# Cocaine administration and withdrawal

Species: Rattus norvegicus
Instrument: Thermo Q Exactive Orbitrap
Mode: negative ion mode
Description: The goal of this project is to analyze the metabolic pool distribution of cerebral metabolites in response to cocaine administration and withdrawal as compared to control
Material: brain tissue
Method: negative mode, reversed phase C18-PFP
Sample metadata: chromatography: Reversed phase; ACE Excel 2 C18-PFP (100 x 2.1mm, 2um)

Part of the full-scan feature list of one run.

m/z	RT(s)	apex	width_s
355.2	174	1.2e4	2
553.9	174	9.5e3	2
637.0	174	9.3e3	2
660.2	174	9.0e3	3
947.0	174	6.3e3	2
634.4	174	6.2e3	4
438.2	175	2.3e4	2
183.1	175	2.1e4	2
839.1	175	1.6e4	2
748.7	175	1.6e4	3
750.6	175	1.6e4	2
479.3	175	1.3e4	1
428.3	175	1.3e4	4
636.3	175	1.1e4	3
258.2	175	1.0e4	2
847.1	175	9.2e3	3
319.2	175	8.4e3	3
518.0	175	8.2e3	4
873.5	175	7.9e3	3
865.1	175	7.7e3	3
664.3	175	7.5e3	2
540.2	175	6.7e3	3
878.2	175	6.4e3	3
286.3	175	6.2e3	4
296.2	175	6.2e3	3
985.8	175	6.2e3	2
991.0	175	3.8e4	2
302.1	175	3.7e4	2
923.2	175	3.3e4	2
849.6	175	1.8e4	2
803.8	175	1.6e4	1
383.3	175	1.5e4	2
638.3	175	1.4e4	2
439.2	175	1.3e4	2
848.8	175	1.1e4	3
661.0	175	1.1e4	2
739.9	175	1.1e4	3
578.0	175	1.0e4	2
980.9	175	9.5e3	2
863.1	175	9.2e3	3
